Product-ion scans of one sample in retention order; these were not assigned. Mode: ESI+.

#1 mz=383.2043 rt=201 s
#peak_mz, Relative
95.051, 0.23
109.069, 0.18
123.081, 0.17
133.100, 0.31
134.073, 0.18
141.095, 0.19
167.106, 0.23
175.036, 0.17
177.096, 0.18
183.095, 0.27
191.061, 0.18
195.097, 0.24
195.123, 0.22
197.088, 0.20
202.108, 0.19
209.050, 0.18
209.135, 0.17
211.092, 0.35
213.115, 0.19
225.131, 0.21
226.067, 0.19
251.110, 0.19
259.143, 0.18
267.072, 0.19
282.179, 0.17
289.190, 0.22
290.119, 0.32
291.134, 0.17
319.192, 0.17
337.216, 0.17
363.213, 0.17
365.191, 0.39
376.186, 0.18
381.189, 0.97
381.222, 0.22
383.203, 1.00

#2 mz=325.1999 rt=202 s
#peak_mz, Relative
99.043, 0.27
107.086, 0.33
115.078, 0.26
123.082, 0.24
127.076, 0.19
139.076, 0.42
145.101, 0.21
149.067, 0.25
157.092, 0.18
163.080, 0.19
177.094, 0.33
181.049, 0.40
199.058, 0.21
199.115, 0.23
205.118, 0.35
206.119, 0.19
208.092, 0.20
209.157, 0.32
215.142, 0.22
219.121, 0.18
223.103, 0.23
233.197, 0.23
259.168, 0.21
265.142, 0.48
267.283, 0.18
285.279, 0.47
289.177, 0.28
291.159, 0.19
291.191, 0.42
293.150, 0.18
307.195, 0.34
309.202, 0.28
315.163, 0.21
323.152, 0.28
323.183, 0.23
325.196, 1.00

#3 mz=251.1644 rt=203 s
#peak_mz, Relative
99.044, 0.66
107.083, 0.56
108.092, 0.55
111.083, 0.50
115.076, 0.51
119.085, 1.00
123.084, 0.49
124.116, 0.56
133.115, 0.56
137.984, 0.59
139.077, 0.51
149.135, 0.57
151.111, 0.63
163.111, 0.48
166.118, 0.52
169.124, 0.68
177.054, 0.48
182.081, 0.70
187.151, 0.95
189.092, 0.49
193.129, 0.54
196.041, 0.61
202.071, 0.55
205.064, 0.49
206.155, 0.69
209.136, 0.58
216.145, 0.69
220.111, 0.70
221.094, 0.57
227.054, 0.60
233.082, 0.69
233.122, 0.66
233.160, 0.93
234.152, 0.60
234.179, 0.50
247.081, 0.50

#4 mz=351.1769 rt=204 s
#peak_mz, Relative
89.059, 0.08
97.070, 0.10
99.044, 0.08
127.076, 0.09
129.075, 0.10
139.058, 0.08
151.100, 0.09
160.091, 0.09
165.028, 0.08
165.133, 0.09
167.107, 0.10
169.104, 0.09
171.066, 0.08
183.103, 0.11
194.086, 0.08
195.026, 0.08
197.111, 0.09
205.123, 0.08
209.117, 0.08
223.091, 0.11
235.096, 0.15
237.106, 0.11
250.156, 0.08
251.153, 0.08
258.110, 0.08
264.117, 0.11
267.085, 0.08
273.182, 0.09
278.232, 0.09
286.191, 0.08
293.144, 0.09
308.123, 0.09
315.196, 0.10
349.161, 0.15
349.263, 0.09
351.177, 1.00

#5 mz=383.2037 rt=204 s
#peak_mz, Relative
84.109, 0.20
89.061, 0.86
109.103, 0.20
122.106, 0.21
124.079, 0.18
131.079, 0.19
133.086, 0.60
137.083, 0.24
139.077, 0.22
155.099, 0.24
161.095, 0.28
163.154, 0.20
164.102, 0.20
177.113, 0.44
192.106, 0.20
193.132, 0.25
195.135, 0.19
199.143, 0.21
211.108, 0.22
217.074, 0.18
221.140, 0.53
222.155, 0.19
225.150, 0.30
239.127, 0.20
251.169, 0.23
281.142, 0.19
285.101, 0.20
329.170, 0.28
329.214, 0.19
347.216, 0.25
360.245, 0.19
365.202, 0.20
369.194, 0.20
381.189, 0.71
381.217, 0.65
383.204, 1.00

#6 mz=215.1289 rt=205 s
#peak_mz, Relative
84.082, 0.08
97.105, 0.09
107.085, 0.08
109.103, 0.10
119.089, 0.09
127.110, 0.06
133.067, 0.09
135.076, 0.07
137.059, 0.08
137.133, 0.07
139.110, 0.08
140.059, 0.08
141.056, 0.11
143.105, 0.09
144.108, 0.09
149.067, 0.10
153.089, 0.08
154.122, 0.08
155.105, 0.13
159.122, 0.08
161.096, 0.06
162.140, 0.10
167.068, 0.08
168.110, 0.08
169.122, 0.06
171.100, 0.09
172.131, 0.07
179.083, 0.07
181.084, 0.08
182.070, 0.08
184.058, 0.09
196.138, 0.09
197.132, 0.10
202.102, 0.07
212.092, 0.09
215.128, 1.00

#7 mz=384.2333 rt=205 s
#peak_mz, Relative
80.059, 0.32
95.051, 0.48
99.043, 0.32
127.080, 0.32
129.095, 0.29
130.127, 0.32
133.089, 0.36
135.077, 0.45
143.034, 0.29
154.052, 0.29
167.108, 0.31
186.099, 0.32
189.113, 0.29
193.088, 0.32
234.179, 0.29
239.143, 0.31
246.169, 0.32
264.127, 0.30
267.157, 0.30
271.119, 0.29
273.157, 0.36
291.156, 0.29
297.109, 0.30
299.103, 0.30
305.174, 0.38
309.202, 0.53
312.132, 0.29
325.162, 0.34
333.194, 0.37
348.164, 0.29
349.201, 0.45
350.211, 0.31
350.256, 0.30
365.195, 0.49
367.172, 0.40
384.239, 1.00

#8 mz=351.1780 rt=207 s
#peak_mz, Relative
107.048, 0.09
108.082, 0.08
123.079, 0.13
135.082, 0.09
137.098, 0.12
141.091, 0.13
143.108, 0.09
151.100, 0.15
159.124, 0.17
165.059, 0.08
167.109, 0.08
211.086, 0.08
212.089, 0.09
227.150, 0.11
235.092, 0.13
235.131, 0.16
249.141, 0.14
255.028, 0.11
257.158, 0.09
258.082, 0.09
261.120, 0.09
278.107, 0.08
293.093, 0.10
295.193, 0.08
297.136, 0.08
307.032, 0.08
315.191, 0.11
332.201, 0.08
333.171, 0.12
333.206, 0.20
334.180, 0.14
335.186, 0.10
343.687, 0.08
349.165, 0.35
349.194, 0.11
351.179, 1.00

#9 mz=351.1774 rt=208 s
#peak_mz, Relative
109.065, 0.12
123.082, 0.12
135.037, 0.06
137.101, 0.06
145.072, 0.07
145.108, 0.08
156.107, 0.06
157.084, 0.06
172.071, 0.06
173.095, 0.08
175.116, 0.06
177.091, 0.06
182.075, 0.06
189.119, 0.06
195.101, 0.07
195.138, 0.06
199.064, 0.11
200.154, 0.06
211.130, 0.07
219.097, 0.06
219.135, 0.06
223.174, 0.07
226.112, 0.07
235.137, 0.06
251.172, 0.06
255.135, 0.06
257.083, 0.07
257.152, 0.06
267.095, 0.06
269.107, 0.07
292.219, 0.09
312.149, 0.09
315.163, 0.07
335.215, 0.06
349.194, 0.14
351.177, 1.00

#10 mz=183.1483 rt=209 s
#peak_mz, Relative
97.066, 0.21
97.968, 0.44
109.065, 0.13
119.089, 0.20
121.031, 0.19
123.051, 0.13
123.077, 0.16
125.059, 0.20
127.016, 0.20
133.106, 0.16
137.099, 0.23
137.136, 0.17
138.094, 0.22
138.132, 0.14
140.047, 0.19
141.958, 0.27
143.999, 0.16
148.126, 0.25
149.074, 0.27
153.057, 0.41
153.091, 0.23
155.070, 0.56
156.140, 0.78
157.142, 0.16
157.913, 0.13
159.975, 0.22
164.067, 0.11
164.090, 0.24
165.056, 0.17
165.093, 0.35
167.001, 0.13
167.019, 0.28
167.101, 0.18
173.087, 0.23
180.078, 0.23
183.147, 1.00

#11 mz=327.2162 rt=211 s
#peak_mz, Relative
86.098, 0.28
95.049, 0.29
99.044, 0.33
109.066, 0.31
123.082, 0.47
127.075, 0.60
137.064, 0.31
137.097, 0.41
143.110, 0.69
163.110, 0.34
165.093, 0.35
167.113, 0.37
169.130, 0.28
182.049, 0.34
183.094, 0.33
191.071, 0.37
191.112, 0.28
191.140, 0.37
197.096, 0.30
209.061, 0.32
209.154, 0.35
231.102, 0.29
235.077, 0.28
265.136, 0.36
267.262, 0.32
275.159, 0.40
285.279, 0.55
291.199, 0.63
292.200, 0.35
303.075, 0.31
307.190, 0.39
308.224, 0.39
309.169, 0.58
309.207, 0.50
325.158, 0.33
325.199, 1.00

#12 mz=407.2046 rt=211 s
#peak_mz, Relative
83.055, 0.32
97.099, 0.13
108.044, 0.13
111.051, 0.14
112.086, 0.23
123.042, 0.20
127.079, 0.13
133.084, 0.14
143.113, 0.15
151.093, 0.13
180.050, 0.15
181.052, 0.19
181.084, 0.15
184.061, 0.14
192.078, 0.27
201.112, 0.13
211.140, 0.13
223.134, 0.18
243.137, 0.13
249.176, 0.13
251.131, 0.19
273.146, 0.14
280.059, 0.13
295.118, 0.14
296.150, 0.14
304.123, 0.14
326.127, 0.13
335.168, 0.14
345.218, 0.15
348.202, 0.15
348.268, 0.13
396.203, 0.16
402.225, 0.15
405.146, 0.19
405.185, 0.43
407.203, 1.00

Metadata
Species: Homo sapiens
Acquired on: maXis
Preparation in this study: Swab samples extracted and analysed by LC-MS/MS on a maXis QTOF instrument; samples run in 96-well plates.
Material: skin of right hand
Study: Amazon skin and environmental samples
